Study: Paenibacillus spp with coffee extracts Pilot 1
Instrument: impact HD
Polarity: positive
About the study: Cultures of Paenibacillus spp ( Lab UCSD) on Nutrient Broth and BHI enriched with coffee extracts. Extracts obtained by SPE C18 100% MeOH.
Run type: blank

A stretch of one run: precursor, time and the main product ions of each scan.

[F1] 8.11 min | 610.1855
73.0050 Th / 122
149.0161 Th / 248
167.0293 Th / 257
221.0641 Th / 294
239.0755 Th / 560
240.0775 Th / 142
266.9831 Th / 135
284.9951 Th / 500
299.0477 Th / 491
300.0479 Th / 169
355.0598 Th / 999
356.0612 Th / 400
357.0569 Th / 241
418.9898 Th / 213

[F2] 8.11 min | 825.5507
783.8766 Th / 115
802.2168 Th / 123
802.8893 Th / 533
803.2242 Th / 686
803.5577 Th / 489
803.8927 Th / 287
804.2256 Th / 134
805.5437 Th / 107
821.9035 Th / 158
822.2356 Th / 786
822.5718 Th / 999
822.9068 Th / 745
823.2420 Th / 350
823.5731 Th / 222

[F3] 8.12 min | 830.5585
685.4406 Th / 175
783.5401 Th / 493
783.8807 Th / 547
784.2097 Th / 375
784.5452 Th / 164
802.8900 Th / 771
803.2237 Th / 999
803.5596 Th / 667
803.8943 Th / 432
804.2240 Th / 306
816.3047 Th / 150
827.2311 Th / 160
827.3129 Th / 172
827.5646 Th / 198

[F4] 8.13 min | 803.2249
467.3012 Th / 12
738.7601 Th / 12
779.7747 Th / 13
780.0239 Th / 14
783.5400 Th / 141
783.8751 Th / 144
784.2109 Th / 86
784.5446 Th / 45
784.8801 Th / 14
800.8026 Th / 14
801.0487 Th / 21
801.3002 Th / 16
801.5466 Th / 24
803.2244 Th / 999

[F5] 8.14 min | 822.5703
780.2783 Th / 72
783.5358 Th / 73
802.5502 Th / 74
802.8904 Th / 596
803.2231 Th / 618
803.5581 Th / 369
803.8885 Th / 126
804.2296 Th / 102
805.2952 Th / 95
805.5488 Th / 83
819.5568 Th / 71
819.8023 Th / 118
820.0527 Th / 85
822.5705 Th / 999

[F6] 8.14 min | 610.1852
149.0160 Th / 169
167.0284 Th / 228
221.0636 Th / 180
239.0759 Th / 480
240.0773 Th / 145
266.9826 Th / 114
281.0358 Th / 139
284.9949 Th / 457
299.0474 Th / 451
300.0472 Th / 130
355.0591 Th / 999
356.0609 Th / 409
357.0577 Th / 225
418.9879 Th / 152

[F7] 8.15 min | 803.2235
380.2363 Th / 12
438.2834 Th / 11
496.3228 Th / 15
779.7747 Th / 14
780.0223 Th / 13
783.5403 Th / 99
783.8751 Th / 91
784.2103 Th / 65
784.5415 Th / 29
800.5527 Th / 14
801.0521 Th / 15
801.2979 Th / 16
801.5458 Th / 22
803.2227 Th / 999

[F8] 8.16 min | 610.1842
149.0157 Th / 196
167.0280 Th / 230
221.0630 Th / 218
239.0763 Th / 495
266.9838 Th / 149
281.0359 Th / 164
284.9946 Th / 485
285.9956 Th / 179
299.0462 Th / 575
300.0468 Th / 141
355.0591 Th / 999
356.0592 Th / 356
357.0569 Th / 225
418.9880 Th / 208

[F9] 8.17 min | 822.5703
779.7789 Th / 72
780.0286 Th / 70
780.2786 Th / 60
802.5490 Th / 56
802.8896 Th / 527
803.2220 Th / 587
803.5562 Th / 360
803.8924 Th / 168
804.2272 Th / 79
805.5444 Th / 79
818.9019 Th / 75
819.8027 Th / 67
820.0533 Th / 88
822.5708 Th / 999

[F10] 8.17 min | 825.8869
783.5350 Th / 64
802.2126 Th / 69
802.5556 Th / 91
802.8886 Th / 567
803.2235 Th / 732
803.5577 Th / 473
803.8911 Th / 255
804.2261 Th / 91
822.2364 Th / 629
822.5710 Th / 999
822.9049 Th / 637
823.2393 Th / 454
823.5721 Th / 174
823.9081 Th / 79

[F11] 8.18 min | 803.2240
525.3478 Th / 12
779.7747 Th / 14
780.0254 Th / 13
783.5417 Th / 73
783.8794 Th / 64
784.2131 Th / 44
784.5439 Th / 20
784.8793 Th / 11
800.5601 Th / 11
800.7971 Th / 16
801.0477 Th / 19
801.3014 Th / 16
801.5408 Th / 15
803.2239 Th / 999

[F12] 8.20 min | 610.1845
73.0046 Th / 102
149.0157 Th / 203
167.0279 Th / 204
221.0625 Th / 222
239.0757 Th / 465
240.0767 Th / 106
266.9826 Th / 119
284.9951 Th / 517
299.0478 Th / 468
300.0481 Th / 106
355.0592 Th / 999
356.0601 Th / 379
357.0566 Th / 249
418.9890 Th / 164

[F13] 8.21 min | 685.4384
685.4377 Th / 999

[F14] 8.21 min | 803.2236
438.2820 Th / 12
525.3494 Th / 10
758.5162 Th / 10
768.7708 Th / 11
783.5411 Th / 43
783.8734 Th / 52
784.2111 Th / 26
784.5374 Th / 13
800.5513 Th / 13
800.8029 Th / 13
801.0477 Th / 15
801.3065 Th / 12
801.5366 Th / 16
803.2236 Th / 999

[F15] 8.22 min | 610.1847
149.0161 Th / 198
167.0285 Th / 221
221.0634 Th / 222
239.0756 Th / 535
266.9811 Th / 156
281.0358 Th / 130
284.9939 Th / 478
285.9941 Th / 150
299.0471 Th / 503
300.0493 Th / 141
355.0592 Th / 999
356.0596 Th / 452
357.0576 Th / 262
418.9878 Th / 181

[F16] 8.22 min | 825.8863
686.4427 Th / 64
802.8891 Th / 416
803.2219 Th / 534
803.5593 Th / 358
803.8920 Th / 180
804.2288 Th / 68
805.2887 Th / 53
805.5411 Th / 43
821.9048 Th / 51
822.2357 Th / 510
822.5703 Th / 999
822.9056 Th / 669
823.2401 Th / 305
823.5717 Th / 187

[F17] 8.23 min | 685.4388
685.4378 Th / 999

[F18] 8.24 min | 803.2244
409.2590 Th / 11
438.2813 Th / 11
467.3039 Th / 10
554.3694 Th / 11
783.5395 Th / 35
783.8763 Th / 37
784.2111 Th / 21
784.5486 Th / 14
795.5486 Th / 10
800.8056 Th / 13
801.0515 Th / 18
801.2998 Th / 14
801.5463 Th / 13
803.2233 Th / 999

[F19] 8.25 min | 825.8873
685.4412 Th / 43
686.4388 Th / 63
802.8887 Th / 447
803.2232 Th / 556
803.5570 Th / 383
803.8936 Th / 167
804.2267 Th / 81
821.8982 Th / 58
822.2371 Th / 564
822.5718 Th / 999
822.9070 Th / 650
823.2401 Th / 368
823.5735 Th / 162
823.9069 Th / 72

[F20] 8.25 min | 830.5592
685.4388 Th / 999
686.4406 Th / 260
783.5368 Th / 108
783.8751 Th / 114
802.5522 Th / 75
802.8908 Th / 600
803.2221 Th / 723
803.5564 Th / 551
803.8897 Th / 412
804.2262 Th / 248
804.5679 Th / 88
827.3071 Th / 108
827.5611 Th / 145
830.5577 Th / 126

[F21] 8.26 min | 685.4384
685.4379 Th / 999

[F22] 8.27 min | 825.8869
685.4359 Th / 57
686.4423 Th / 102
802.8894 Th / 445
803.2233 Th / 520
803.5568 Th / 323
803.8932 Th / 200
804.2260 Th / 95
821.8969 Th / 54
822.2358 Th / 590
822.5720 Th / 999
822.9061 Th / 714
823.2407 Th / 399
823.5731 Th / 173
823.9100 Th / 71

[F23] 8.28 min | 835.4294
685.4387 Th / 999
686.4419 Th / 503
687.4454 Th / 106
783.5412 Th / 55
783.8755 Th / 59
784.2079 Th / 50
794.5377 Th / 40
803.2231 Th / 56
803.8906 Th / 54
804.2236 Th / 53
831.9030 Th / 43
832.2368 Th / 78
832.5748 Th / 93
832.9107 Th / 58

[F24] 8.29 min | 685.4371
685.4365 Th / 999

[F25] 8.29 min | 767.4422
102.0910 Th / 80
685.4372 Th / 999
686.4402 Th / 471
687.4459 Th / 125
688.4437 Th / 20
764.2758 Th / 22

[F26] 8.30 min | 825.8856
685.4383 Th / 64
686.4396 Th / 88
802.8878 Th / 415
803.2221 Th / 509
803.5546 Th / 417
803.8907 Th / 190
804.2258 Th / 96
821.8975 Th / 62
822.2347 Th / 627
822.5691 Th / 999
822.9039 Th / 781
823.2377 Th / 420
823.5706 Th / 188
823.9039 Th / 78

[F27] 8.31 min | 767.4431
102.0908 Th / 77
685.4387 Th / 999
686.4412 Th / 460
687.4450 Th / 121
703.4523 Th / 20
764.2750 Th / 24
764.5323 Th / 27

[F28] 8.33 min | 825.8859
685.4393 Th / 52
686.4415 Th / 75
802.8878 Th / 433
803.2243 Th / 518
803.5568 Th / 357
803.8929 Th / 186
804.2244 Th / 76
821.8962 Th / 48
822.2344 Th / 622
822.5714 Th / 999
822.9051 Th / 738
823.2394 Th / 400
823.5755 Th / 131
823.9105 Th / 52

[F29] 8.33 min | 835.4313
685.4387 Th / 999
686.4421 Th / 496
687.4456 Th / 101
783.8755 Th / 30
794.2849 Th / 31
794.5364 Th / 30
803.2225 Th / 29
803.5502 Th / 37
803.8916 Th / 31
804.2200 Th / 36
831.5653 Th / 38
832.2380 Th / 46
832.5731 Th / 50
832.9085 Th / 29

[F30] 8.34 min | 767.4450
102.0915 Th / 74
685.4396 Th / 999
686.4428 Th / 492
687.4446 Th / 127
764.5260 Th / 24

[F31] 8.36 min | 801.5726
351.2151 Th / 648
380.2366 Th / 663
389.2443 Th / 757
438.2808 Th / 827
447.2901 Th / 718
467.3076 Th / 752
496.3267 Th / 665
525.3472 Th / 985
583.4013 Th / 658
738.5095 Th / 740
757.7631 Th / 999
786.5285 Th / 747
798.2286 Th / 706
798.5507 Th / 721

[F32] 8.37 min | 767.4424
102.0920 Th / 46
685.4382 Th / 999
686.4413 Th / 488
687.4437 Th / 123
688.4491 Th / 22

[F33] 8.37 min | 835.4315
173.0509 Th / 28
176.0389 Th / 20
685.4383 Th / 999
686.4404 Th / 522
687.4442 Th / 114
703.4437 Th / 21
803.5601 Th / 25
803.8898 Th / 34
804.2313 Th / 26
831.9021 Th / 25
832.2430 Th / 26
832.5676 Th / 29

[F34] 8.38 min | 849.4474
104.9561 Th / 29
186.9718 Th / 27
685.4375 Th / 999
686.4413 Th / 418
687.4456 Th / 101
802.8861 Th / 49
803.2243 Th / 75
803.5582 Th / 63
803.8957 Th / 20
822.2353 Th / 38
822.5692 Th / 62
822.9045 Th / 64
823.2404 Th / 50

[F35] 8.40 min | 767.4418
102.0911 Th / 63
685.4366 Th / 999
686.4405 Th / 476
687.4441 Th / 127

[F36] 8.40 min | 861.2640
237.0573 Th / 43
355.0595 Th / 62
371.0892 Th / 44
429.0828 Th / 29
685.4357 Th / 46
802.8866 Th / 628
803.2212 Th / 764
803.5548 Th / 537
803.8887 Th / 271
804.2251 Th / 107
822.9098 Th / 29
837.2433 Th / 28
837.5706 Th / 29
861.2656 Th / 999

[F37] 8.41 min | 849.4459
104.9556 Th / 31
186.9704 Th / 43
685.4363 Th / 999
686.4379 Th / 385
687.4426 Th / 101
802.8910 Th / 83
803.2196 Th / 84
803.5579 Th / 64
803.8901 Th / 43
822.2338 Th / 55
822.5692 Th / 81
822.9031 Th / 70
823.2357 Th / 43
823.5714 Th / 28

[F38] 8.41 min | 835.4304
173.0514 Th / 30
175.0068 Th / 22
685.4362 Th / 999
686.4390 Th / 459
687.4436 Th / 119
803.2128 Th / 23
803.5589 Th / 34
804.2277 Th / 36
831.9044 Th / 37
832.2333 Th / 37
832.5715 Th / 22
832.9049 Th / 22

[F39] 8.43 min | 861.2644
237.0602 Th / 57
355.0597 Th / 107
371.0908 Th / 47
429.0808 Th / 33
685.4353 Th / 50
802.8900 Th / 589
803.2224 Th / 824
803.5567 Th / 585
803.8913 Th / 286
804.2267 Th / 104
836.9116 Th / 34
837.2548 Th / 35
841.5757 Th / 35
861.2653 Th / 999

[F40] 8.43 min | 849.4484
104.9562 Th / 47
685.4373 Th / 999
686.4409 Th / 396
687.4426 Th / 105
802.8892 Th / 107
803.2223 Th / 122
803.5598 Th / 74
803.8892 Th / 43
822.2354 Th / 51
822.5688 Th / 77
822.9014 Th / 98
823.2374 Th / 51
823.5704 Th / 27
830.8063 Th / 27

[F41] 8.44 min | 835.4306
173.0517 Th / 23
355.0618 Th / 22
685.4377 Th / 999
686.4409 Th / 493
687.4448 Th / 110
794.2844 Th / 33
803.2235 Th / 34
803.5555 Th / 43
803.8866 Th / 23
804.2296 Th / 27
831.5659 Th / 28
831.9006 Th / 29
832.2352 Th / 28
832.5695 Th / 23

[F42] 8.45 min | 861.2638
237.0598 Th / 41
355.0586 Th / 86
371.0911 Th / 38
685.4334 Th / 36
802.8867 Th / 699
803.2213 Th / 792
803.5577 Th / 570
803.8929 Th / 294
804.2257 Th / 129
804.5587 Th / 46
820.0577 Th / 40
836.9097 Th / 49
837.2427 Th / 46
861.2646 Th / 999

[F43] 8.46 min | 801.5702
389.2444 Th / 782
409.2593 Th / 756
447.2843 Th / 871
467.3034 Th / 763
496.3245 Th / 999
505.3303 Th / 710
783.5391 Th / 914
795.5455 Th / 713
797.7878 Th / 991
798.0405 Th / 891
798.2155 Th / 774
798.2951 Th / 777
798.5475 Th / 812
799.2800 Th / 912

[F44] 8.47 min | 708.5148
439.1962 Th / 275
440.2010 Th / 76
495.2625 Th / 953
496.2643 Th / 269
497.2727 Th / 72
551.3257 Th / 999
552.3245 Th / 300
607.3902 Th / 787
608.3917 Th / 369
609.3979 Th / 61
663.4540 Th / 566
664.4596 Th / 346
665.4689 Th / 51
706.4783 Th / 61

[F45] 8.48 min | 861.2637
237.0615 Th / 39
355.0596 Th / 61
371.0926 Th / 33
802.8887 Th / 722
803.2237 Th / 877
803.5572 Th / 686
803.8923 Th / 320
804.2289 Th / 163
804.5517 Th / 41
819.8009 Th / 34
820.0511 Th / 49
837.5798 Th / 37
841.5854 Th / 36
861.2664 Th / 999

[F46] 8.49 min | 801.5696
380.2377 Th / 679
438.2840 Th / 595
447.2893 Th / 516
496.3252 Th / 999
525.3456 Th / 518
612.4187 Th / 574
757.7579 Th / 456
783.5319 Th / 622
797.7919 Th / 711
798.0372 Th / 643
798.2888 Th / 519
798.5457 Th / 774
798.7848 Th / 505
799.7623 Th / 536

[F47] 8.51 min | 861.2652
802.8905 Th / 719
803.2237 Th / 860
803.5568 Th / 604
803.8912 Th / 333
804.2271 Th / 138
804.5577 Th / 38
819.7969 Th / 39
820.0571 Th / 44
836.9081 Th / 38
837.2488 Th / 56
837.5770 Th / 39
841.5824 Th / 37
841.9236 Th / 39
861.2668 Th / 999

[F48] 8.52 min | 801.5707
409.2545 Th / 752
438.2815 Th / 681
447.2863 Th / 679
467.3082 Th / 999
496.3266 Th / 736
525.3487 Th / 764
738.7625 Th / 873
783.5315 Th / 703
797.5506 Th / 715
798.0408 Th / 835
798.2117 Th / 581
798.2899 Th / 754
798.5427 Th / 788
799.5133 Th / 608

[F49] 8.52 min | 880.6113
802.8890 Th / 204
803.2227 Th / 283
803.5576 Th / 171
821.5668 Th / 107
821.8988 Th / 262
822.2361 Th / 783
822.5721 Th / 999
822.9042 Th / 621
823.2405 Th / 330
823.5762 Th / 192
860.9313 Th / 282
861.2641 Th / 346
861.6005 Th / 233
880.6143 Th / 897

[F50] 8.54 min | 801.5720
117.0563 Th / 605
389.2443 Th / 788
409.2559 Th / 957
438.2767 Th / 723
467.3037 Th / 980
496.3260 Th / 877
525.3480 Th / 599
757.7708 Th / 647
783.5397 Th / 599
797.8815 Th / 999
798.0464 Th / 725
798.2191 Th / 676
798.2853 Th / 681
798.5404 Th / 926

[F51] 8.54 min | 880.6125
802.8960 Th / 160
803.2260 Th / 210
803.5540 Th / 104
821.5640 Th / 116
821.8989 Th / 153
822.2374 Th / 765
822.5713 Th / 999
822.9067 Th / 646
823.2391 Th / 303
823.5731 Th / 151
860.9348 Th / 211
861.2672 Th / 273
861.6058 Th / 187
880.6139 Th / 981

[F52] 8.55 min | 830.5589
685.4391 Th / 267
686.4402 Th / 53
794.2921 Th / 49
802.8883 Th / 539
803.2250 Th / 999
803.5590 Th / 658
803.8914 Th / 468
804.2289 Th / 254
804.5626 Th / 111
804.8982 Th / 46
827.2315 Th / 52
827.5559 Th / 66
827.8088 Th / 49
830.5638 Th / 96

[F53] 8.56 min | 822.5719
158.1258 Th / 46
467.3030 Th / 21
685.4395 Th / 35
802.8879 Th / 227
803.2234 Th / 266
803.5577 Th / 185
803.8923 Th / 79
804.2290 Th / 36
819.5564 Th / 46
819.8031 Th / 46
820.0548 Th / 52
820.3095 Th / 36
820.5527 Th / 30
822.5702 Th / 999

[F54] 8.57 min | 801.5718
117.0575 Th / 697
409.2616 Th / 561
438.7833 Th / 669
447.2867 Th / 713
496.3224 Th / 785
737.5089 Th / 533
757.5121 Th / 582
783.2772 Th / 762
783.5252 Th / 643
797.7922 Th / 646
798.2190 Th / 579
798.5469 Th / 999
798.7880 Th / 541
799.5245 Th / 736

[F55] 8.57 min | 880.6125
802.8908 Th / 139
803.2244 Th / 224
803.5536 Th / 202
821.5703 Th / 144
821.8982 Th / 117
822.2333 Th / 731
822.5700 Th / 999
822.9039 Th / 689
823.2386 Th / 336
823.5736 Th / 158
860.9284 Th / 218
861.2665 Th / 262
861.5975 Th / 178
880.6108 Th / 995

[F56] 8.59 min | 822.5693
158.1254 Th / 40
685.4368 Th / 23
802.8885 Th / 205
803.2223 Th / 217
803.5563 Th / 158
803.8909 Th / 65
804.2250 Th / 31
804.5536 Th / 21
819.5554 Th / 23
819.8010 Th / 45
820.0513 Th / 67
820.3018 Th / 48
820.5524 Th / 26
822.5693 Th / 999

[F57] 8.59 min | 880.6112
802.8867 Th / 132
803.2236 Th / 172
803.5566 Th / 149
821.5625 Th / 130
821.9008 Th / 249
822.2352 Th / 919
822.5698 Th / 999
822.9050 Th / 732
823.2371 Th / 350
823.5723 Th / 129
860.9283 Th / 203
861.2649 Th / 282
861.6011 Th / 212
880.6122 Th / 967

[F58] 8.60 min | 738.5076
409.2590 Th / 88
416.2563 Th / 84
496.3308 Th / 75
525.3436 Th / 65
554.8671 Th / 63
670.4482 Th / 56
735.5081 Th / 213
735.7469 Th / 243
736.0043 Th / 224
736.2439 Th / 271
736.4983 Th / 211
736.7512 Th / 141
736.9911 Th / 77
738.5052 Th / 999

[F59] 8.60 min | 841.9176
802.8928 Th / 112
803.2188 Th / 73
803.5595 Th / 88
821.5647 Th / 76
821.8977 Th / 106
822.2369 Th / 520
822.5683 Th / 603
822.9037 Th / 326
823.2400 Th / 205
823.5703 Th / 91
837.9123 Th / 123
838.2458 Th / 108
838.5723 Th / 133
841.9147 Th / 999

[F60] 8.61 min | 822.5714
158.1254 Th / 49
685.4390 Th / 21
783.5290 Th / 18
802.8895 Th / 170
803.2243 Th / 167
803.5591 Th / 98
803.8923 Th / 58
804.2224 Th / 39
819.5567 Th / 38
819.8025 Th / 58
820.0544 Th / 54
820.3092 Th / 50
820.5597 Th / 25
822.5714 Th / 999

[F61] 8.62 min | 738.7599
186.9698 Th / 35
409.2618 Th / 39
467.8050 Th / 37
496.3200 Th / 49
699.4672 Th / 40
703.4166 Th / 34
735.4952 Th / 89
735.7537 Th / 157
735.9964 Th / 159
736.2466 Th / 168
736.4982 Th / 79
736.7465 Th / 79
736.9900 Th / 41
738.7579 Th / 999

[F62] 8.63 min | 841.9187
794.5359 Th / 105
795.0497 Th / 77
802.8839 Th / 87
803.2252 Th / 150
821.9013 Th / 112
822.2354 Th / 518
822.5696 Th / 561
822.9048 Th / 391
823.2371 Th / 196
823.5649 Th / 91
837.9204 Th / 123
838.2479 Th / 85
838.5623 Th / 88
841.9188 Th / 999

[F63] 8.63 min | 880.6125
802.8889 Th / 128
803.2229 Th / 159
821.5643 Th / 132
821.8997 Th / 174
822.2369 Th / 772
822.5703 Th / 994
822.9055 Th / 593
823.2410 Th / 296
823.5796 Th / 130
860.9330 Th / 194
861.2664 Th / 277
861.5980 Th / 157
861.9296 Th / 115
880.6133 Th / 999

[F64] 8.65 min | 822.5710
158.1261 Th / 38
685.4389 Th / 20
783.5309 Th / 20
802.8895 Th / 130
803.2235 Th / 191
803.5568 Th / 106
803.8954 Th / 62
804.2257 Th / 23
819.5545 Th / 49
819.8073 Th / 65
820.0543 Th / 66
820.3050 Th / 60
820.5491 Th / 25
822.5704 Th / 999

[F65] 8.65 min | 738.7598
409.2645 Th / 51
454.9580 Th / 44
467.3006 Th / 48
493.3231 Th / 67
512.6718 Th / 39
525.3503 Th / 66
554.3677 Th / 68
735.5057 Th / 87
735.7476 Th / 173
735.9998 Th / 185
736.2521 Th / 190
736.5029 Th / 128
736.7371 Th / 39
738.7577 Th / 999

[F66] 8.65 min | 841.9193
802.8963 Th / 58
803.2211 Th / 80
803.5618 Th / 53
821.5695 Th / 82
821.9006 Th / 94
822.2364 Th / 467
822.5678 Th / 698
822.9056 Th / 268
823.2331 Th / 130
823.5695 Th / 90
837.9110 Th / 103
838.2485 Th / 117
838.5692 Th / 85
841.9202 Th / 999

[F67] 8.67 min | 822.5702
158.1259 Th / 30
685.4363 Th / 21
802.8883 Th / 129
803.2230 Th / 117
803.5596 Th / 76
803.8928 Th / 43
804.2274 Th / 23
819.5536 Th / 38
819.8047 Th / 79
820.0529 Th / 73
820.3019 Th / 56
820.5595 Th / 30
820.7993 Th / 21
822.5702 Th / 999

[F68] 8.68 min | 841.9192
794.5364 Th / 58
803.2232 Th / 64
803.5540 Th / 68
820.0574 Th / 53
821.8990 Th / 76
822.2354 Th / 420
822.5701 Th / 522
822.9066 Th / 245
823.2419 Th / 113
823.5747 Th / 101
837.9092 Th / 50
838.2507 Th / 73
838.5726 Th / 92
841.9191 Th / 999

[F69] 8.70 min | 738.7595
117.0575 Th / 31
409.2583 Th / 34
447.2837 Th / 32
525.3409 Th / 50
554.8697 Th / 29
583.3869 Th / 30
699.4636 Th / 33
735.4985 Th / 90
735.7490 Th / 119
735.9965 Th / 90
736.2493 Th / 118
736.4975 Th / 89
736.7358 Th / 29
738.7576 Th / 999

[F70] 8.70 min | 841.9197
794.7865 Th / 57
802.8891 Th / 69
820.0512 Th / 48
821.9003 Th / 67
822.2361 Th / 406
822.5707 Th / 543
822.9080 Th / 297
823.2363 Th / 169
823.5747 Th / 88
837.9211 Th / 68
838.2551 Th / 65
838.3138 Th / 83
838.5801 Th / 70
841.9169 Th / 999

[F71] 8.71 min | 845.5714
685.4395 Th / 192
803.2188 Th / 107
822.2368 Th / 710
822.5704 Th / 817
822.9046 Th / 530
823.2399 Th / 318
823.5751 Th / 125
841.5824 Th / 360
841.9170 Th / 999
842.2518 Th / 979
842.5876 Th / 510
842.9197 Th / 230
843.2712 Th / 120
845.5685 Th / 112

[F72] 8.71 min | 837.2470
157.0750 Th / 80
685.4391 Th / 568
686.4421 Th / 277
794.2881 Th / 96
794.5307 Th / 126
803.2263 Th / 85
812.5579 Th / 82
819.7997 Th / 228
820.0500 Th / 117
833.8121 Th / 122
834.0645 Th / 181
834.3200 Th / 192
834.5671 Th / 164
837.2429 Th / 999

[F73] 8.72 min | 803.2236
496.3240 Th / 26
739.0142 Th / 15
757.7551 Th / 15
758.0182 Th / 14
764.2774 Th / 12
783.2750 Th / 13
783.5292 Th / 20
784.0272 Th / 14
800.5453 Th / 13
800.7952 Th / 31
801.0468 Th / 30
801.2974 Th / 23
801.5463 Th / 20
803.2212 Th / 999

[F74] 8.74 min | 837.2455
467.2994 Th / 92
685.4389 Th / 462
686.4438 Th / 223
794.5361 Th / 91
794.7891 Th / 134
819.8056 Th / 96
820.0610 Th / 131
833.8214 Th / 92
834.0659 Th / 148
834.3094 Th / 153
834.5674 Th / 194
834.8166 Th / 95
835.3005 Th / 78
837.2467 Th / 999

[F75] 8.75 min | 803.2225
438.2824 Th / 23
447.2827 Th / 15
525.3517 Th / 16
757.5124 Th / 16
783.0270 Th / 17
783.2800 Th / 26
783.5247 Th / 28
784.2782 Th / 15
799.5172 Th / 16
800.8016 Th / 26
801.0477 Th / 36
801.2968 Th / 29
801.5471 Th / 25
803.2225 Th / 999

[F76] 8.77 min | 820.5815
158.1257 Th / 597
389.2398 Th / 254
496.3249 Th / 248
525.3483 Th / 267
641.4323 Th / 242
775.2897 Th / 220
802.8887 Th / 801
803.2205 Th / 999
803.5533 Th / 459
803.8909 Th / 326
817.2269 Th / 246
817.5607 Th / 282
817.8947 Th / 395
818.5626 Th / 262

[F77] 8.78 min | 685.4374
149.0152 Th / 12
167.0286 Th / 13
221.0632 Th / 11
225.0215 Th / 23
239.0747 Th / 29
284.9913 Th / 12
299.0471 Th / 13
341.0070 Th / 13
355.0589 Th / 24
359.0165 Th / 49
360.0184 Th / 13
429.0821 Th / 28
430.0814 Th / 11
685.4368 Th / 999

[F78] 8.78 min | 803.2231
467.3059 Th / 22
757.5170 Th / 18
758.0139 Th / 24
783.2896 Th / 15
783.5339 Th / 26
783.7855 Th / 22
784.0320 Th / 24
799.5106 Th / 16
800.5460 Th / 16
800.8039 Th / 26
801.0529 Th / 23
801.3038 Th / 43
801.5458 Th / 24
803.2224 Th / 999

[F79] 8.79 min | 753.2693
685.4374 Th / 687
686.4371 Th / 343
738.5060 Th / 219
738.7596 Th / 402
739.0084 Th / 302
739.2617 Th / 225
750.0127 Th / 325
750.2567 Th / 254
750.5071 Th / 252
750.7525 Th / 461
751.0076 Th / 416
751.2515 Th / 190
751.5046 Th / 158
753.2672 Th / 999

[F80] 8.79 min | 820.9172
158.1263 Th / 540
389.2417 Th / 279
409.2599 Th / 396
447.2857 Th / 280
467.3018 Th / 293
496.3222 Th / 379
525.3431 Th / 426
554.3669 Th / 315
802.8812 Th / 755
803.2231 Th / 999
803.5561 Th / 492
803.8903 Th / 392
817.5627 Th / 407
817.8940 Th / 284

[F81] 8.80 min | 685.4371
149.0161 Th / 8
167.0284 Th / 15
221.0633 Th / 11
225.0237 Th / 17
239.0768 Th / 21
284.9937 Th / 11
299.0473 Th / 11
341.0056 Th / 13
355.0599 Th / 29
357.0553 Th / 8
359.0171 Th / 54
360.0180 Th / 13
429.0807 Th / 22
685.4366 Th / 999

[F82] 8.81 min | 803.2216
467.3014 Th / 25
738.7480 Th / 27
738.9999 Th / 20
757.5087 Th / 22
783.0267 Th / 28
783.2808 Th / 28
783.5265 Th / 32
783.7779 Th / 22
799.7550 Th / 21
800.7928 Th / 25
801.0386 Th / 39
801.3018 Th / 43
801.5483 Th / 33
803.2233 Th / 999

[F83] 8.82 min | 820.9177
158.1256 Th / 708
409.2611 Th / 455
447.2849 Th / 439
467.3019 Th / 603
496.3262 Th / 533
525.3495 Th / 407
554.3669 Th / 516
583.3935 Th / 472
783.7798 Th / 415
802.8872 Th / 999
803.2229 Th / 759
803.5599 Th / 790
817.5581 Th / 541
817.8952 Th / 430

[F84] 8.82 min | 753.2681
88.0738 Th / 127
685.4408 Th / 598
686.4424 Th / 333
687.4454 Th / 136
738.5082 Th / 179
738.7599 Th / 295
739.0091 Th / 201
749.7603 Th / 150
750.0164 Th / 200
750.2725 Th / 161
750.5109 Th / 272
750.7562 Th / 339
751.0034 Th / 308
753.2656 Th / 999

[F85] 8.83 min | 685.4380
149.0154 Th / 12
167.0267 Th / 10
225.0230 Th / 21
239.0760 Th / 29
284.9943 Th / 14
299.0472 Th / 12
341.0062 Th / 13
355.0594 Th / 22
359.0167 Th / 44
360.0189 Th / 13
361.0149 Th / 8
429.0809 Th / 17
430.0807 Th / 9
685.4366 Th / 999

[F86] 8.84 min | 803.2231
389.2452 Th / 24
739.0135 Th / 33
761.5057 Th / 24
764.5224 Th / 25
783.0254 Th / 27
783.2809 Th / 35
783.5270 Th / 24
783.7715 Th / 33
800.5403 Th / 25
800.8026 Th / 59
801.0456 Th / 64
801.2906 Th / 55
801.5325 Th / 36
803.2209 Th / 999

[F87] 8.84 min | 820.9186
158.1266 Th / 999
175.1071 Th / 408
186.0977 Th / 506
409.2570 Th / 492
438.2795 Th / 621
467.3004 Th / 561
554.3632 Th / 415
583.3929 Th / 467
738.5203 Th / 391
783.5319 Th / 375
802.8890 Th / 866
803.2189 Th / 958
803.5626 Th / 439
817.5650 Th / 487

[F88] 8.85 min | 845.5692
685.4361 Th / 98
822.2347 Th / 505
822.5705 Th / 593
822.9047 Th / 491
823.2369 Th / 197
823.5729 Th / 101
823.9061 Th / 35
841.5813 Th / 351
841.9180 Th / 998
842.2519 Th / 999
842.5852 Th / 549
842.9193 Th / 179
843.2522 Th / 79
845.5745 Th / 60

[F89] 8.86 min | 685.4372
149.0146 Th / 7
167.0286 Th / 12
221.0628 Th / 9
225.0243 Th / 12
239.0748 Th / 16
284.9956 Th / 12
299.0468 Th / 8
341.0030 Th / 10
355.0602 Th / 22
359.0186 Th / 43
360.0184 Th / 15
361.0166 Th / 8
429.0787 Th / 16
685.4370 Th / 999

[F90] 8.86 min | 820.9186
158.1260 Th / 635
409.2566 Th / 488
438.2853 Th / 438
447.2885 Th / 431
467.3055 Th / 490
496.3277 Th / 776
525.3474 Th / 382
583.3912 Th / 377
612.4077 Th / 448
783.5288 Th / 512
802.8876 Th / 733
803.2224 Th / 999
803.5531 Th / 630
817.5620 Th / 452

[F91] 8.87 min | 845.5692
685.4387 Th / 71
822.2344 Th / 479
822.5685 Th / 658
822.9042 Th / 445
823.2372 Th / 197
823.5760 Th / 132
823.8969 Th / 38
841.5828 Th / 294
841.9163 Th / 999
842.2515 Th / 919
842.5851 Th / 453
842.9189 Th / 197
843.2516 Th / 89
845.5709 Th / 59
